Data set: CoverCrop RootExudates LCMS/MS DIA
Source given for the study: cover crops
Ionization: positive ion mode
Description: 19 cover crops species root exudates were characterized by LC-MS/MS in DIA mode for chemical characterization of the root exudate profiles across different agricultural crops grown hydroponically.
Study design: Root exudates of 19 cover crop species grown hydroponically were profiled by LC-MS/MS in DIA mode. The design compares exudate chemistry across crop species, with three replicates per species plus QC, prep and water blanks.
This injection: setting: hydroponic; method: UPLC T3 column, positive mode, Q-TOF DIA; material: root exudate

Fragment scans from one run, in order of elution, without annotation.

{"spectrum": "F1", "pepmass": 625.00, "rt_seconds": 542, "Mz": [80.974, 98.984, 160.076, 201.047, 279.094, 283.264, 284.267, 289.154, 290.158, 296.295, 297.299, 319.225, 327.157, 372.347, 373.351, 420.200, 439.230, 440.234], "i": [9, 40, 3, 3, 3, 100, 20, 33, 4, 14, 2, 4, 3, 19, 4, 3, 13, 3]}

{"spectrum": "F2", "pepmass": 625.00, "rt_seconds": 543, "Mz": [80.974, 98.984, 160.076, 201.047, 279.094, 283.264, 284.267, 289.155, 290.158, 296.295, 297.299, 319.225, 372.348, 373.351, 437.216, 439.230, 440.234, 563.375], "i": [10, 45, 3, 5, 4, 100, 19, 36, 5, 21, 4, 4, 20, 4, 3, 16, 3, 5]}

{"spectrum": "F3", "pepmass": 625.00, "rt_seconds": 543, "Mz": [80.974, 84.960, 98.985, 160.077, 201.047, 279.093, 283.263, 284.267, 289.155, 296.295, 297.298, 319.225, 372.347, 437.216, 439.231, 501.333, 563.375, 597.289], "i": [12, 6, 54, 6, 8, 8, 100, 20, 41, 37, 7, 7, 19, 6, 26, 6, 12, 6]}

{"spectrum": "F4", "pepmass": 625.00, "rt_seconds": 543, "Mz": [80.974, 98.984, 201.047, 279.094, 283.263, 284.266, 289.155, 296.295, 297.299, 319.225, 343.224, 367.152, 372.347, 437.215, 439.230, 501.332, 563.376, 597.289], "i": [14, 65, 14, 15, 100, 19, 42, 64, 12, 12, 15, 18, 19, 11, 46, 11, 23, 13]}

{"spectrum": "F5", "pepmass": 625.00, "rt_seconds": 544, "Mz": [84.960, 98.984, 160.076, 201.047, 279.094, 283.263, 289.155, 296.295, 319.225, 343.224, 361.137, 367.152, 437.215, 439.230, 440.234, 563.376, 597.291, 605.387], "i": [22, 72, 21, 31, 33, 100, 46, 84, 23, 35, 27, 64, 21, 93, 21, 38, 20, 23]}

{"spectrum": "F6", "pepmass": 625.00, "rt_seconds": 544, "Mz": [84.959, 98.984, 160.076, 201.047, 279.094, 283.263, 289.154, 296.295, 319.225, 342.315, 343.225, 361.136, 367.153, 437.215, 439.230, 440.233, 563.376, 605.386], "i": [20, 42, 23, 33, 32, 53, 29, 49, 21, 17, 40, 41, 100, 23, 98, 21, 26, 32]}

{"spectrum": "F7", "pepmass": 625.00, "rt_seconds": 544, "Mz": [84.960, 98.985, 160.076, 201.047, 279.093, 283.264, 289.154, 296.296, 319.226, 343.224, 361.135, 367.153, 368.157, 437.216, 439.230, 440.235, 605.387, 607.402], "i": [18, 29, 20, 26, 26, 24, 15, 17, 17, 26, 44, 100, 15, 17, 75, 16, 29, 15]}

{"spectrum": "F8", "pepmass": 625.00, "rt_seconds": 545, "Mz": [84.960, 98.984, 160.076, 201.047, 279.094, 283.264, 319.225, 342.316, 343.224, 361.136, 367.153, 368.157, 399.200, 437.216, 439.231, 523.252, 605.386, 607.400], "i": [13, 17, 16, 23, 22, 14, 15, 12, 15, 45, 100, 16, 15, 15, 57, 25, 28, 17]}

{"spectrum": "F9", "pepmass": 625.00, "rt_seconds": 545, "Mz": [84.960, 98.985, 160.076, 201.046, 279.094, 319.225, 361.136, 367.152, 368.157, 383.205, 399.199, 437.216, 439.231, 440.171, 464.225, 523.252, 605.387, 607.402], "i": [12, 15, 15, 21, 22, 13, 44, 100, 15, 18, 15, 14, 45, 13, 17, 39, 32, 24]}

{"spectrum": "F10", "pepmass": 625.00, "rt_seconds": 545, "Mz": [98.984, 160.076, 201.047, 279.093, 319.225, 361.136, 367.153, 368.156, 383.204, 399.199, 437.215, 439.230, 440.172, 464.225, 523.251, 524.255, 605.387, 607.401], "i": [12, 16, 21, 20, 13, 43, 100, 16, 31, 16, 13, 39, 15, 32, 52, 14, 37, 25]}

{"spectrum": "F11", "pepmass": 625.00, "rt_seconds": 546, "Mz": [84.960, 98.984, 160.076, 201.047, 279.094, 361.136, 367.152, 368.155, 383.204, 437.216, 439.231, 440.171, 464.225, 523.252, 524.256, 605.386, 606.391, 607.400], "i": [13, 14, 17, 23, 24, 42, 100, 15, 50, 16, 53, 15, 46, 73, 18, 44, 13, 27]}

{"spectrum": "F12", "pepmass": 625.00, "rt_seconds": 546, "Mz": [84.960, 160.076, 201.047, 279.093, 319.224, 361.136, 367.153, 368.157, 383.204, 437.216, 439.231, 440.234, 464.225, 523.252, 524.256, 605.387, 606.392, 607.401], "i": [18, 22, 28, 27, 16, 38, 100, 15, 68, 19, 71, 15, 52, 95, 25, 53, 16, 20]}

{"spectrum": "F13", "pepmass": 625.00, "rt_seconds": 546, "Mz": [84.960, 160.076, 201.047, 279.094, 319.226, 358.236, 361.136, 367.152, 383.204, 437.216, 439.231, 440.236, 464.226, 523.252, 524.255, 605.387, 606.390, 607.398], "i": [15, 17, 22, 22, 13, 11, 27, 69, 55, 18, 72, 16, 33, 100, 26, 47, 14, 12]}

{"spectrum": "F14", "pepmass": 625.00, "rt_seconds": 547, "Mz": [84.960, 160.076, 201.047, 279.094, 319.225, 327.153, 358.236, 361.135, 367.152, 383.205, 437.216, 439.231, 440.234, 464.226, 523.251, 524.255, 605.387, 606.390], "i": [13, 16, 18, 20, 12, 9, 9, 18, 46, 34, 15, 65, 14, 17, 100, 25, 43, 13]}

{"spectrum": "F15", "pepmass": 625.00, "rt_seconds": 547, "Mz": [84.960, 98.984, 160.076, 201.047, 279.094, 319.224, 327.155, 342.315, 361.136, 367.152, 383.205, 437.216, 439.231, 440.234, 523.251, 524.254, 605.386, 606.389], "i": [12, 8, 15, 17, 19, 11, 10, 8, 13, 34, 20, 11, 64, 13, 100, 24, 42, 12]}

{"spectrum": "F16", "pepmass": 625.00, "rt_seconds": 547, "Mz": [84.960, 98.985, 160.076, 201.047, 279.094, 319.223, 342.317, 361.136, 367.153, 383.204, 415.211, 437.215, 439.231, 440.236, 523.252, 524.255, 605.387, 606.390], "i": [15, 9, 18, 20, 21, 13, 11, 12, 28, 11, 11, 10, 70, 15, 100, 26, 50, 14]}

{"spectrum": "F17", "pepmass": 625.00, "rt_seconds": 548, "Mz": [84.960, 98.985, 160.077, 201.047, 279.095, 319.225, 342.316, 357.148, 367.154, 413.195, 415.210, 437.216, 439.231, 440.235, 523.252, 524.256, 605.386, 606.393], "i": [22, 12, 24, 33, 32, 20, 15, 12, 29, 17, 30, 14, 100, 20, 99, 25, 63, 19]}

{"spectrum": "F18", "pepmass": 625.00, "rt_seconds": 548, "Mz": [84.960, 160.076, 201.047, 279.094, 319.225, 342.316, 357.148, 367.154, 413.195, 415.210, 416.215, 439.231, 440.235, 508.253, 523.251, 524.256, 605.388, 606.391], "i": [21, 24, 31, 30, 19, 16, 13, 21, 27, 55, 13, 100, 21, 16, 73, 19, 62, 17]}

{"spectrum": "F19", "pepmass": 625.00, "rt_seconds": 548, "Mz": [84.960, 160.076, 201.047, 276.102, 279.094, 319.224, 413.194, 415.209, 416.213, 437.214, 439.231, 440.234, 508.252, 523.252, 524.255, 591.241, 605.387, 606.392], "i": [20, 21, 29, 13, 28, 17, 35, 68, 15, 13, 100, 20, 31, 58, 13, 14, 50, 14]}

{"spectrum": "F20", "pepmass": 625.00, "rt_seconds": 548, "Mz": [84.960, 160.076, 201.047, 276.103, 279.094, 319.225, 342.316, 413.194, 415.210, 416.212, 439.232, 440.236, 508.252, 509.258, 523.252, 524.255, 591.241, 605.387], "i": [19, 20, 26, 15, 24, 15, 14, 37, 71, 17, 100, 21, 50, 12, 61, 14, 12, 41]}

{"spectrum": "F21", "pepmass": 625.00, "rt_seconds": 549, "Mz": [84.960, 160.076, 201.048, 279.094, 319.224, 342.316, 401.194, 413.194, 415.210, 416.212, 439.232, 440.234, 508.252, 509.255, 523.252, 524.255, 525.266, 605.386], "i": [20, 21, 27, 28, 16, 14, 16, 33, 61, 15, 100, 20, 64, 15, 78, 21, 20, 34]}

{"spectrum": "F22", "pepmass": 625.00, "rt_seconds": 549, "Mz": [84.960, 160.076, 201.048, 210.087, 279.094, 319.225, 342.316, 401.194, 413.193, 415.209, 439.232, 440.236, 508.253, 509.255, 523.252, 524.255, 525.265, 605.387], "i": [20, 24, 26, 15, 29, 16, 14, 17, 25, 46, 100, 20, 63, 16, 88, 25, 26, 28]}

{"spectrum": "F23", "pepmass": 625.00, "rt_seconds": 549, "Mz": [84.960, 160.077, 201.047, 210.087, 279.094, 319.225, 342.316, 357.147, 401.195, 413.194, 415.210, 439.231, 440.235, 508.252, 523.252, 524.254, 525.266, 605.386], "i": [23, 26, 29, 22, 32, 21, 14, 15, 23, 16, 32, 100, 21, 52, 92, 23, 38, 26]}

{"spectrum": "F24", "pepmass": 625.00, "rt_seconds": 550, "Mz": [84.960, 160.076, 201.047, 210.087, 279.094, 319.225, 343.224, 344.332, 357.148, 401.195, 415.210, 439.232, 440.236, 508.253, 523.252, 524.255, 525.267, 605.388], "i": [26, 30, 37, 33, 41, 25, 19, 17, 17, 28, 21, 100, 23, 34, 87, 20, 55, 26]}

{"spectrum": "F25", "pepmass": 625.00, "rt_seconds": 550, "Mz": [84.960, 160.077, 201.047, 210.087, 279.094, 319.224, 342.315, 343.225, 344.332, 357.148, 401.193, 415.210, 439.232, 440.235, 523.252, 525.267, 526.272, 605.385], "i": [30, 34, 45, 45, 41, 24, 20, 30, 17, 22, 26, 22, 100, 23, 69, 63, 18, 20]}

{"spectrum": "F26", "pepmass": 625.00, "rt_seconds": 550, "Mz": [84.960, 160.076, 201.047, 210.087, 279.093, 318.316, 319.224, 342.316, 343.225, 357.148, 401.194, 415.210, 439.231, 523.252, 525.267, 526.269, 605.388, 611.305], "i": [34, 40, 48, 58, 45, 23, 31, 19, 39, 21, 22, 32, 100, 46, 84, 20, 20, 25]}

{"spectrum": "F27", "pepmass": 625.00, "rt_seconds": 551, "Mz": [84.960, 160.077, 201.047, 210.087, 279.094, 318.316, 319.224, 342.316, 343.224, 356.331, 413.194, 415.210, 439.232, 523.252, 525.267, 526.272, 552.277, 611.304], "i": [41, 40, 52, 64, 48, 26, 30, 23, 39, 20, 21, 40, 91, 36, 100, 26, 26, 24]}

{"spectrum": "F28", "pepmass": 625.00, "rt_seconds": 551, "Mz": [81.070, 84.960, 91.054, 95.086, 98.962, 100.076, 160.076, 201.047, 210.087, 279.095, 319.226, 343.226, 415.211, 439.234, 523.255, 525.270, 526.273, 552.279], "i": [23, 100, 23, 29, 26, 32, 36, 52, 71, 53, 30, 29, 37, 69, 30, 92, 26, 35]}

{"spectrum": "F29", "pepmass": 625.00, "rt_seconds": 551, "Mz": [84.960, 160.076, 201.047, 210.087, 279.094, 319.224, 343.226, 344.331, 413.195, 415.209, 439.233, 440.237, 459.356, 523.252, 525.267, 526.269, 552.278, 611.302], "i": [34, 37, 48, 63, 44, 27, 21, 19, 23, 30, 69, 18, 29, 42, 100, 23, 58, 21]}

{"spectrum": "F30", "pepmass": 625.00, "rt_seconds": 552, "Mz": [84.960, 160.076, 201.047, 210.086, 279.094, 319.224, 342.316, 344.331, 413.194, 415.209, 439.232, 459.355, 523.252, 525.267, 526.270, 552.278, 553.282, 611.306], "i": [35, 40, 51, 60, 50, 30, 19, 20, 19, 20, 73, 42, 58, 100, 23, 62, 18, 29]}
